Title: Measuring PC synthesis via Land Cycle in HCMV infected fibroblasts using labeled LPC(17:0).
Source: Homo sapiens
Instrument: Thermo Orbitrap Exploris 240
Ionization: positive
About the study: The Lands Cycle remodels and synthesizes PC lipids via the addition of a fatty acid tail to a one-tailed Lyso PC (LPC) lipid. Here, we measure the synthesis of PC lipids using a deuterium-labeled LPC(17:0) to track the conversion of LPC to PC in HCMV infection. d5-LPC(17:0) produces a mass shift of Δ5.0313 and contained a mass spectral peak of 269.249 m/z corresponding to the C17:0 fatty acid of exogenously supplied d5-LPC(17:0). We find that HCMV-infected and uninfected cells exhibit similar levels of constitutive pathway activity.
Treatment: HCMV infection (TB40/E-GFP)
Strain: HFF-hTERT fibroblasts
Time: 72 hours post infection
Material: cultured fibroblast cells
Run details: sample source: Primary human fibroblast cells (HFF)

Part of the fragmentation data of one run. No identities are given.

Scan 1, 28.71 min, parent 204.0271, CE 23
mz = 76.9733,79.9021,88.9783,204.0269
Rel. Int. = 13,15,15,100

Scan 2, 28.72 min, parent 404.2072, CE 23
mz = 53.0717,73.6975,75.6598,112.2582,171.7699,300.4236,356.0135,372.8672
Rel. Int. = 76,79,83,76,85,100,90,76

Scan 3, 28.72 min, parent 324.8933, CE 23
mz = 57.6769,83.3962,96.4914,103.7671,166.0176,179.4559,185.0203,223.3430,256.9050,286.6093,303.5945
Rel. Int. = 76,72,70,85,70,75,83,75,100,81,73

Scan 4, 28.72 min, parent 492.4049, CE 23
mz = 56.3733,66.1258,100.7858,101.6982,104.5332,107.3310,168.3024,168.7804,203.0708,262.1567,283.3774,368.0685
Rel. Int. = 79,83,72,76,67,76,100,84,73,90,71,74

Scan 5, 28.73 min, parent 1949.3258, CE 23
mz = 202.0658,203.2583,317.1189,335.9246,348.3498,538.8459,608.7498,655.9763,916.6866,1064.1876
Rel. Int. = 100,55,62,56,65,58,72,56,60,66

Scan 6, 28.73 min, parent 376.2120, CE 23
mz = 100.9568,107.9381,144.0637,284.0891,300.9047
Rel. Int. = 85,96,83,81,100

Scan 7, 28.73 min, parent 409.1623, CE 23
mz = 178.0831,183.7803,186.2289,296.9173,358.2264,358.7804,409.1618
Rel. Int. = 19,18,18,20,19,19,100

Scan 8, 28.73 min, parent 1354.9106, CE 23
mz = 152.0340,190.9634,400.3455,477.1758,542.2206,634.9790,766.5343,769.2261,1054.8485,1238.4340
Rel. Int. = 74,66,100,79,67,76,68,79,88,73

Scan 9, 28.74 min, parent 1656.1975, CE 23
mz = 158.8411,208.1900,274.6972,297.2734,298.4370,394.5381,396.8859,741.0767,1073.8147,1234.9885,1404.5068,1442.4756,1449.8848,1549.4969
Rel. Int. = 79,94,71,76,79,80,81,77,87,90,86,100,82,77

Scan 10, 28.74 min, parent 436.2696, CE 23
mz = 56.9843,69.8842,81.8984,149.0751,255.0901,347.3676
Rel. Int. = 86,85,100,85,78,80

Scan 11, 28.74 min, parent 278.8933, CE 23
mz = 109.8477,140.0169,177.0005,266.2087
Rel. Int. = 67,94,71,100

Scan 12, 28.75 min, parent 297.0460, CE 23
mz = 62.7624,63.8207,69.4019,75.6851,147.8437,185.1745,297.0468
Rel. Int. = 40,35,42,45,42,46,100
